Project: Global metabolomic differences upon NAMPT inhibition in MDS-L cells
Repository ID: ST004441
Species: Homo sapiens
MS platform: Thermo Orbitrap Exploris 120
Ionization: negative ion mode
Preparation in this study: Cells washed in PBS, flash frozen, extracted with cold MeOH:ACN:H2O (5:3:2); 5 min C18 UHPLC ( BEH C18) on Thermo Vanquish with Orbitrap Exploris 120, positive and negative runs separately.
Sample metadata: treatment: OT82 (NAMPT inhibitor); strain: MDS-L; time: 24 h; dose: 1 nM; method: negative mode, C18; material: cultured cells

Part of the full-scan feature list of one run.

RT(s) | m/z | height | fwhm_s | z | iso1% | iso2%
1 | 126.905 | 9.1e4 | 1 | - | - | -
2 | 84.991 | 8.5e4 | 2 | - | - | -
2 | 121.030 | 1.2e5 | 2 | - | - | -
3 | 143.035 | 3.5e4 | 5 | - | - | -
3 | 113.024 | 7.2e4 | 1 | - | - | -
4 | 84.991 | 9.3e4 | 5 | - | - | -
5 | 124.040 | 8.2e4 | 1 | - | - | -
6 | 156.895 | 6.2e4 | 28 | - | - | -
6 | 172.994 | 1.2e5 | 27 | - | - | -
7 | 121.030 | 1.1e5 | 2 | - | - | -
7 | 109.041 | 5.1e4 | 2 | - | - | -
7 | 124.040 | 8.4e4 | 2 | - | - | -
7 | 174.956 | 3.1e4 | 4 | - | - | -
7 | 162.893 | 9.1e4 | 5 | - | - | -
8 | 94.981 | 1.1e5 | 4 | - | - | -
9 | 124.040 | 8.0e4 | 1 | - | - | -
9 | 87.009 | 9.1e4 | 6 | - | - | -
10 | 143.035 | 3.3e4 | 5 | - | - | -
10 | 174.956 | 2.9e4 | 2 | - | - | -
10 | 94.981 | 1.2e5 | 3 | - | - | -
10 | 118.016 | 2.9e4 | 7 | - | - | -
11 | 143.035 | 3.5e4 | 4 | - | - | -
11 | 96.970 | 1.1e5 | 4 | - | - | -
11 | 121.030 | 1.1e5 | 5 | - | - | -
12 | 126.905 | 8.6e4 | 15 | - | - | -
12 | 97.041 | 8.4e4 | 12 | - | - | -
12 | 109.041 | 5.8e4 | 6 | - | - | -
14 | 124.040 | 8.3e4 | 5 | - | - | -
14 | 116.973 | 8.4e4 | 13 | - | - | -
14 | 174.956 | 3.6e4 | 3 | - | - | -
14 | 121.030 | 1.1e5 | 1 | - | - | -
14 | 114.934 | 7.5e4 | 20 | - | - | -
15 | 120.032 | 9.4e4 | 6 | - | - | -
15 | 96.970 | 1.1e5 | 2 | - | - | -
15 | 124.040 | 8.5e4 | 2 | - | - | -
15 | 87.009 | 7.6e4 | 1 | - | - | -
16 | 101.061 | 4.5e4 | 29 | - | - | -
16 | 94.030 | 3.0e4 | 14 | - | - | -
16 | 109.041 | 5.6e4 | 4 | - | - | -
16 | 103.004 | 1.0e5 | 5 | - | - | -
17 | 143.035 | 3.1e4 | 4 | - | - | -
17 | 121.030 | 1.1e5 | 4 | - | - | -
17 | 96.970 | 1.2e5 | 8 | - | - | -
17 | 120.032 | 1.1e5 | 2 | - | - | -
17 | 84.991 | 9.3e4 | 11 | - | - | -
17 | 116.972 | 8.3e4 | 3 | - | - | -
17 | 87.009 | 7.9e4 | 2 | - | - | -
17 | 174.956 | 3.6e4 | 4 | - | - | -
18 | 162.893 | 9.5e4 | 21 | - | - | -
18 | 113.024 | 8.2e4 | 1 | - | - | -
18 | 94.981 | 1.0e5 | 6 | - | - | -
18 | 97.041 | 7.5e4 | 4 | - | - | -
19 | 116.035 | 7.0e4 | 11 | - | - | -
19 | 120.032 | 9.0e4 | 4 | - | - | -
19 | 113.024 | 7.5e4 | 5 | - | - | -
20 | 174.956 | 3.3e4 | 2 | - | - | -
20 | 143.035 | 3.0e4 | 2 | - | - | -
20 | 87.009 | 8.6e4 | 7 | - | - | -
20 | 109.041 | 5.3e4 | 3 | - | - | -
21 | 121.030 | 1.1e5 | 2 | - | - | -
21 | 97.041 | 8.1e4 | 3 | - | - | -
21 | 115.040 | 8.0e4 | 21 | - | - | -
21 | 155.002 | 1.0e5 | 19 | - | - | -
22 | 203.023 | 4.3e4 | 14 | - | - | -
22 | 143.035 | 3.4e4 | 5 | - | - | -
22 | 121.030 | 1.1e5 | 1 | - | - | -
22 | 174.956 | 3.4e4 | 2 | - | - | -
23 | 120.032 | 9.7e4 | 3 | - | - | -
23 | 94.030 | 3.1e4 | 13 | - | - | -
23 | 94.981 | 1.1e5 | 11 | - | - | -
24 | 85.004 | 8.8e4 | 11 | - | - | -
24 | 109.041 | 5.9e4 | 4 | - | - | -
24 | 115.051 | 1.3e5 | 7 | - | - | -
24 | 174.956 | 3.5e4 | 1 | - | - | -
25 | 174.956 | 3.6e4 | 2 | - | - | -
26 | 126.905 | 8.5e4 | 12 | - | - | -
26 | 116.973 | 8.4e4 | 7 | - | - | -
26 | 97.041 | 7.9e4 | 12 | - | - | -
27 | 120.032 | 9.2e4 | 3 | - | - | -
27 | 115.040 | 7.5e4 | 2 | - | - | -
28 | 124.040 | 8.9e4 | 16 | - | - | -
28 | 113.024 | 8.0e4 | 8 | - | - | -
28 | 120.032 | 1.0e5 | 1 | - | - | -
28 | 160.893 | 5.4e4 | 7 | - | - | -
28 | 109.041 | 5.3e4 | 5 | - | - | -
28 | 99.009 | 5.2e4 | 15 | - | - | -
29 | 84.991 | 8.6e4 | 7 | - | - | -
29 | 116.973 | 8.2e4 | 3 | - | - | -
29 | 68.014 | 1.5e5 | 15 | - | - | -
29 | 103.004 | 1.1e5 | 5 | - | - | -
29 | 116.035 | 6.7e4 | 8 | - | - | -
29 | 174.956 | 4.1e4 | 7 | - | - | -
30 | 166.994 | 7.0e4 | 5 | - | - | -
31 | 221.958 | 4.0e4 | 18 | - | - | -
31 | 78.959 | 8.3e4 | 1 | - | - | -
32 | 325.065 | 6.6e4 | 2 | - | - | -
32 | 191.020 | 5.6e4 | 1 | - | - | -
32 | 342.044 | 5.4e4 | 3 | - | - | -
32 | 134.047 | 4.4e4 | 32 | - | - | -
32 | 360.971 | 3.5e4 | 3 | - | - | -
32 | 316.890 | 3.2e4 | 2 | - | - | -
32 | 527.970 | 4.4e4 | 3 | - | - | -
33 | 273.966 | 3.7e5 | 1 | - | - | -
33 | 426.022 | 3.5e5 | 4 | - | - | -
33 | 302.534 | 1.8e5 | 5 | - | - | -
33 | 633.127 | 1.3e5 | 2 | 1 | 23 | -
33 | 587.030 | 4.7e4 | 2 | - | - | -
33 | 304.061 | 4.3e4 | 3 | - | - | -
33 | 655.109 | 4.1e4 | 1 | - | - | -
33 | 334.026 | 3.8e4 | 2 | - | - | -
33 | 628.056 | 3.6e4 | 1 | - | - | -
33 | 196.023 | 3.0e4 | 1 | - | - | -
33 | 504.943 | 3.0e4 | 2 | - | - | -
33 | 232.940 | 1.7e5 | 1 | - | - | -
33 | 115.051 | 1.3e5 | 4 | - | - | -
33 | 403.007 | 1.2e5 | 1 | - | - | -
33 | 86.025 | 1.1e5 | 27 | - | - | -
33 | 216.854 | 1.1e5 | 2 | - | - | -
33 | 165.019 | 7.9e4 | 2 | - | - | -
33 | 333.029 | 6.5e4 | 2 | - | - | -
33 | 270.932 | 3.1e5 | 1 | - | - | -
33 | 268.916 | 2.8e5 | 1 | - | - | -
33 | 68.014 | 1.6e5 | 5 | - | - | -
33 | 115.040 | 8.6e4 | 6 | - | - | -
33 | 419.988 | 5.5e4 | 1 | - | - | -
33 | 210.029 | 3.3e4 | 2 | - | - | -
33 | 401.051 | 2.9e5 | 2 | - | - | -
33 | 178.973 | 2.6e5 | 1 | - | - | -
33 | 164.957 | 2.3e5 | 1 | - | - | -
33 | 254.959 | 1.8e5 | 1 | - | - | -
33 | 306.067 | 1.6e5 | 2 | - | - | -
33 | 121.030 | 1.3e5 | 11 | - | - | -
33 | 240.943 | 1.2e5 | 1 | - | - | -
33 | 198.893 | 1.2e5 | 3 | - | - | -
33 | 180.900 | 1.2e5 | 2 | - | - | -
33 | 434.864 | 1.2e5 | 2 | - | - | -
33 | 124.040 | 1.1e5 | 2 | - | - | -
33 | 113.024 | 8.4e4 | 3 | - | - | -
33 | 290.966 | 7.1e4 | 2 | - | - | -
33 | 450.830 | 5.8e4 | 1 | - | - | -
33 | 290.037 | 4.0e4 | 2 | - | - | -
33 | 303.035 | 4.0e4 | 2 | - | - | -
33 | 178.960 | 3.8e4 | 1 | - | - | -
33 | 226.928 | 3.3e4 | 1 | - | - | -
34 | 194.928 | 2.8e5 | 2 | - | - | -
34 | 194.901 | 2.6e5 | 4 | - | - | -
34 | 418.030 | 2.3e5 | 1 | - | - | -
34 | 178.884 | 2.0e5 | 3 | - | - | -
34 | 266.958 | 1.3e5 | 2 | - | - | -
34 | 230.530 | 1.1e5 | 6 | - | - | -
34 | 278.899 | 7.7e4 | 1 | - | - | -
34 | 212.890 | 6.6e4 | 1 | - | - | -
34 | 177.040 | 6.6e4 | 2 | - | - | -
34 | 728.795 | 5.7e4 | 1 | - | - | -
34 | 294.872 | 5.6e4 | 2 | - | - | -
34 | 236.948 | 5.1e4 | 1 | - | - | -
34 | 282.953 | 5.1e4 | 2 | - | - | -
34 | 143.035 | 4.7e4 | 4 | - | - | -
34 | 250.973 | 3.6e4 | 1 | - | - | -
34 | 216.919 | 8.0e4 | 2 | - | - | -
34 | 159.528 | 6.6e4 | 2 | - | - | -
34 | 567.052 | 6.0e4 | 1 | - | - | -
34 | 261.073 | 5.4e4 | 2 | - | - | -
34 | 269.436 | 3.8e4 | 3 | - | - | -
34 | 135.895 | 2.5e5 | 4 | - | - | -
34 | 532.841 | 1.6e5 | 3 | - | - | -
34 | 368.999 | 1.0e5 | 3 | - | - | -
34 | 646.783 | 6.2e4 | 1 | - | - | -
34 | 263.475 | 5.6e4 | 2 | - | - | -
34 | 536.069 | 4.7e4 | 2 | - | - | -
34 | 98.966 | 1.5e5 | 3 | - | - | -
34 | 72.993 | 1.2e5 | 1 | - | - | -
34 | 132.900 | 9.8e4 | 1 | - | - | -
34 | 316.910 | 7.1e4 | 1 | - | - | -
34 | 610.800 | 7.1e4 | 2 | - | - | -
35 | 388.944 | 2.4e5 | 4 | - | - | -
35 | 418.039 | 1.5e5 | 4 | - | - | -
35 | 232.902 | 1.4e5 | 2 | - | - | -
35 | 126.905 | 1.1e5 | 4 | - | - | -
35 | 85.004 | 1.1e5 | 4 | - | - | -
35 | 186.965 | 2.0e5 | 3 | - | - | -
35 | 103.004 | 1.9e5 | 1 | - | - | -
35 | 80.002 | 1.4e5 | 2 | - | - | -
35 | 287.841 | 1.1e5 | 1 | - | - | -
35 | 343.020 | 8.4e4 | 2 | - | - | -
35 | 709.122 | 2.7e5 | 4 | - | - | -
35 | 145.014 | 2.5e5 | 4 | - | - | -
35 | 305.028 | 1.3e5 | 1 | - | - | -
35 | 97.959 | 1.0e5 | 2 | - | - | -
36 | 481.977 | 3.6e5 | 3 | - | - | -
36 | 176.045 | 2.9e5 | 3 | - | - | -
36 | 175.025 | 1.7e5 | 4 | - | - | -
36 | 820.755 | 1.4e5 | 3 | - | - | -
36 | 98.956 | 4.3e5 | 4 | - | - | -
36 | 212.981 | 1.8e5 | 2 | - | - | -
36 | 88.040 | 1.7e5 | 4 | - | - | -
36 | 308.978 | 1.6e5 | 2 | - | - | -
36 | 87.009 | 1.6e5 | 12 | - | - | -
36 | 523.058 | 1.1e5 | 2 | - | - | -
36 | 512.823 | 3.0e5 | 4 | - | - | -
36 | 425.081 | 2.8e5 | 3 | - | - | -
36 | 613.140 | 2.2e5 | 5 | - | - | -
36 | 156.030 | 1.9e5 | 3 | - | - | -
36 | 387.010 | 3.8e5 | 4 | - | - | -
36 | 254.913 | 3.5e5 | 2 | - | - | -
36 | 230.991 | 3.4e5 | 4 | - | - | -
36 | 782.807 | 2.8e5 | 3 | - | - | -
36 | 402.011 | 2.8e5 | 5 | - | - | -
36 | 129.019 | 2.4e5 | 4 | - | - | -
36 | 454.976 | 1.5e5 | 3 | - | - | -
36 | 791.321 | 1.2e5 | 2 | - | - | -
37 | 114.020 | 3.4e5 | 4 | - | - | -
37 | 142.975 | 2.8e5 | 4 | - | - | -
37 | 288.778 | 2.6e5 | 4 | - | - | -
37 | 111.009 | 2.6e5 | 4 | - | - | -
37 | 445.053 | 2.5e5 | 2 | - | - | -
37 | 392.904 | 2.1e5 | 3 | - | - | -
37 | 272.018 | 2.0e5 | 2 | - | - | -
37 | 335.966 | 1.9e5 | 1 | - | - | -
37 | 120.032 | 1.9e5 | 8 | - | - | -
37 | 442.017 | 4.0e5 | 3 | - | - | -
37 | 629.896 | 2.6e5 | 3 | - | - | -
37 | 428.856 | 2.0e5 | 3 | - | - | -
37 | 163.025 | 1.7e5 | 3 | - | - | -
37 | 330.879 | 1.6e5 | 4 | - | - | -
37 | 333.059 | 4.1e5 | 3 | - | - | -
37 | 769.920 | 3.3e5 | 2 | - | - | -
37 | 71.014 | 2.8e5 | 2 | - | - | -
37 | 417.020 | 2.4e5 | 4 | - | - | -
37 | 446.820 | 2.1e5 | 3 | - | - | -
37 | 364.945 | 1.9e5 | 2 | - | - | -
37 | 201.071 | 1.7e5 | 3 | - | - | -
37 | 93.021 | 1.6e5 | 17 | - | - | -
37 | 433.943 | 3.4e5 | 2 | - | - | -
37 | 447.818 | 3.2e5 | 1 | - | - | -
37 | 313.044 | 2.9e5 | 2 | - | - | -
37 | 722.778 | 2.8e5 | 3 | - | - | -
37 | 334.880 | 2.4e5 | 3 | - | - | -
37 | 102.056 | 2.1e5 | 3 | - | - | -
37 | 165.041 | 2.0e5 | 3 | - | - | -
37 | 166.975 | 1.5e5 | 3 | - | - | -
37 | 203.056 | 1.3e5 | 3 | - | - | -
38 | 252.893 | 3.9e5 | 1 | - | - | -
38 | 220.032 | 2.4e5 | 1 | - | - | -
38 | 80.963 | 2.3e5 | 3 | - | - | -
38 | 188.866 | 2.1e5 | 1 | - | - | -
38 | 82.972 | 2.6e5 | 5 | - | - | -
38 | 614.596 | 4.1e5 | 1 | - | - | -
38 | 238.863 | 3.4e5 | 2 | - | - | -
39 | 590.609 | 4.1e5 | 1 | - | - | -
39 | 640.579 | 4.1e5 | 1 | - | - | -
39 | 816.452 | 3.8e5 | 1 | - | - | -
39 | 380.740 | 3.8e5 | 2 | - | - | -
39 | 552.610 | 4.1e5 | 1 | - | - | -
39 | 717.501 | 3.7e5 | 1 | - | - | -
39 | 662.541 | 3.6e5 | 1 | - | - | -
39 | 224.819 | 4.1e5 | 1 | - | - | -
39 | 910.341 | 3.8e5 | 1 | - | - | -
39 | 464.642 | 3.8e5 | 1 | - | - | -
39 | 456.654 | 3.7e5 | 1 | - | - | -
39 | 742.454 | 3.4e5 | 1 | - | - | -
40 | 468.877 | 4.2e5 | 2 | - | - | -
40 | 422.899 | 3.8e5 | 5 | - | - | -
40 | 372.859 | 3.6e5 | 2 | - | - | -
40 | 680.813 | 3.1e5 | 2 | - | - | -
40 | 722.759 | 2.7e5 | 2 | - | - | -
40 | 620.857 | 3.9e5 | 3 | - | - | -
40 | 608.839 | 3.8e5 | 1 | - | - | -
40 | 222.916 | 3.3e5 | 4 | - | - | -
40 | 616.871 | 3.1e5 | 5 | - | - | -
40 | 370.844 | 2.9e5 | 2 | - | - | -
40 | 412.870 | 2.0e5 | 4 | - | - | -
40 | 452.847 | 2.0e5 | 1 | - | - | -
41 | 702.861 | 3.8e5 | 5 | - | - | -
41 | 236.931 | 3.6e5 | 5 | - | - | -
41 | 380.890 | 2.7e5 | 2 | - | - | -
41 | 418.933 | 4.3e5 | 3 | - | - | -
41 | 101.024 | 4.2e5 | 3 | - | - | -
41 | 712.890 | 3.9e5 | 5 | - | - | -
41 | 558.912 | 3.8e5 | 2 | - | - | -
41 | 710.892 | 3.2e5 | 5 | - | - | -
41 | 476.891 | 2.4e5 | 5 | - | - | -
41 | 582.957 | 4.2e5 | 3 | - | - | -
41 | 644.902 | 4.2e5 | 5 | - | - | -
41 | 480.878 | 3.9e5 | 5 | - | - | -
41 | 466.863 | 3.5e5 | 2 | - | - | -
41 | 130.944 | 3.4e5 | 2 | - | - | -
41 | 186.939 | 3.4e5 | 5 | - | - | -
41 | 596.955 | 3.1e5 | 7 | - | - | -
41 | 500.936 | 2.8e5 | 5 | - | - | -
41 | 784.864 | 2.7e5 | 4 | - | - | -
41 | 410.919 | 2.7e5 | 6 | - | - | -
41 | 566.944 | 2.7e5 | 6 | - | - | -
41 | 285.083 | 2.6e5 | 1 | - | - | -
41 | 720.921 | 2.5e5 | 5 | - | - | -
41 | 284.916 | 2.5e5 | 5 | - | - | -
41 | 586.905 | 2.5e5 | 6 | - | - | -
41 | 550.880 | 2.4e5 | 3 | - | - | -
41 | 698.873 | 2.4e5 | 3 | - | - | -
41 | 792.895 | 2.4e5 | 5 | - | - | -
41 | 492.922 | 2.1e5 | 3 | - | - | -
41 | 412.967 | 2.0e5 | 2 | - | - | -
41 | 696.877 | 1.9e5 | 2 | - | - | -
41 | 670.906 | 1.7e5 | 5 | - | - | -
41 | 586.926 | 4.2e5 | 6 | - | - | -
41 | 354.911 | 4.0e5 | 5 | - | - | -
41 | 100.934 | 3.7e5 | 2 | - | - | -
41 | 410.901 | 3.7e5 | 4 | - | - | -
41 | 700.864 | 3.5e5 | 5 | - | - | -
41 | 769.010 | 3.2e5 | 1 | - | - | -
41 | 394.888 | 3.1e5 | 4 | - | - | -
41 | 614.874 | 3.0e5 | 3 | - | - | -
41 | 726.905 | 2.9e5 | 5 | - | - | -
41 | 518.917 | 2.8e5 | 6 | - | - | -
41 | 504.902 | 2.8e5 | 5 | - | - | -
41 | 124.002 | 2.7e5 | 11 | - | - | -
41 | 548.865 | 2.5e5 | 4 | - | - | -
41 | 448.940 | 2.3e5 | 3 | - | - | -
41 | 558.894 | 2.2e5 | 4 | - | - | -
41 | 542.900 | 2.2e5 | 3 | - | - | -
41 | 794.892 | 2.2e5 | 6 | - | - | -
41 | 432.927 | 2.1e5 | 4 | - | - | -
41 | 806.911 | 1.9e5 | 6 | - | - | -
42 | 446.943 | 4.3e5 | 6 | - | - | -
42 | 364.940 | 4.0e5 | 6 | - | - | -
42 | 748.950 | 3.9e5 | 11 | - | - | -
42 | 424.916 | 3.6e5 | 5 | - | - | -
42 | 506.900 | 3.0e5 | 5 | - | - | -
42 | 570.848 | 3.0e5 | 5 | - | - | -
42 | 296.953 | 3.0e5 | 5 | - | - | -
42 | 424.897 | 3.0e5 | 4 | - | - | -
42 | 378.930 | 2.5e5 | 5 | - | - | -
42 | 662.879 | 2.3e5 | 5 | - | - | -
42 | 293.012 | 2.2e5 | 10 | - | - | -
42 | 654.931 | 4.0e5 | 6 | - | - | -
42 | 424.934 | 4.0e5 | 6 | - | - | -
42 | 436.914 | 3.9e5 | 6 | - | - | -
42 | 724.908 | 3.8e5 | 5 | - | - | -
42 | 610.949 | 3.2e5 | 6 | - | - | -
42 | 600.921 | 3.1e5 | 5 | - | - | -
42 | 356.908 | 2.9e5 | 6 | - | - | -
42 | 506.938 | 2.7e5 | 4 | - | - | -
42 | 668.864 | 2.5e5 | 5 | - | - | -
42 | 768.850 | 2.0e5 | 2 | - | - | -
42 | 410.882 | 1.8e5 | 3 | - | - | -
42 | 808.909 | 1.5e5 | 2 | - | - | -
42 | 662.963 | 4.2e5 | 6 | - | - | -
42 | 528.947 | 4.0e5 | 6 | - | - | -
42 | 298.932 | 3.2e5 | 6 | - | - | -
42 | 678.975 | 2.8e5 | 5 | - | - | -
42 | 462.956 | 2.8e5 | 6 | - | - | -
42 | 380.953 | 2.8e5 | 6 | - | - | -
42 | 129.006 | 2.6e5 | 2 | - | - | -
42 | 724.828 | 2.3e5 | 4 | - | - | -
42 | 628.806 | 2.3e5 | 5 | - | - | -
42 | 602.918 | 2.1e5 | 4 | - | - | -
42 | 726.866 | 1.6e5 | 3 | - | - | -
43 | 349.969 | 4.2e5 | 6 | - | - | -
43 | 734.937 | 3.2e5 | 6 | - | - | -
43 | 328.898 | 3.2e5 | 5 | - | - | -
43 | 736.851 | 2.9e5 | 4 | - | - | -
43 | 734.854 | 2.8e5 | 5 | - | - | -
43 | 147.959 | 2.6e5 | 4 | - | - | -
43 | 638.834 | 2.2e5 | 4 | - | - | -
43 | 726.822 | 2.2e5 | 4 | - | - | -
43 | 351.966 | 2.0e5 | 2 | - | - | -
43 | 506.920 | 2.0e5 | 5 | - | - | -
43 | 782.867 | 2.0e5 | 5 | - | - | -
43 | 366.937 | 1.6e5 | 3 | - | - | -
43 | 380.927 | 1.6e5 | 5 | - | - | -
43 | 438.911 | 3.0e5 | 5 | - | - | -
43 | 710.809 | 1.9e5 | 4 | - | - | -
43 | 328.880 | 1.9e5 | 2 | - | - | -
43 | 572.844 | 1.7e5 | 3 | - | - | -
43 | 530.943 | 1.4e5 | 5 | - | - | -
43 | 380.935 | 3.0e5 | 4 | - | - | -
43 | 630.803 | 2.5e5 | 4 | - | - | -
43 | 366.919 | 2.3e5 | 5 | - | - | -
43 | 712.806 | 2.0e5 | 4 | - | - | -
43 | 720.836 | 1.8e5 | 3 | - | - | -
43 | 640.831 | 1.8e5 | 3 | - | - | -
43 | 482.875 | 2.6e5 | 5 | - | - | -
43 | 644.819 | 2.5e5 | 4 | - | - | -
43 | 492.885 | 1.8e5 | 2 | - | - | -
43 | 758.825 | 1.7e5 | 2 | - | - | -
43 | 460.933 | 1.6e5 | 4 | - | - | -
44 | 668.947 | 3.6e5 | 6 | - | - | -
44 | 642.822 | 2.9e5 | 5 | - | - | -
44 | 93.021 | 1.8e5 | 55 | - | - | -
44 | 677.897 | 1.5e5 | 1 | - | - | -
44 | 417.037 | 1.4e5 | 1 | - | - | -
44 | 578.855 | 1.4e5 | 2 | - | - | -
44 | 74.962 | 3.8e5 | 5 | - | - | -
44 | 654.848 | 2.8e5 | 5 | - | - | -
44 | 529.988 | 1.7e5 | 4 | - | - | -
44 | 132.946 | 1.5e5 | 3 | - | - | -
44 | 512.889 | 2.3e5 | 4 | - | - | -
44 | 298.924 | 1.8e5 | 3 | - | - | -
44 | 283.979 | 1.7e5 | 5 | - | - | -
44 | 690.911 | 3.9e5 | 5 | - | - | -
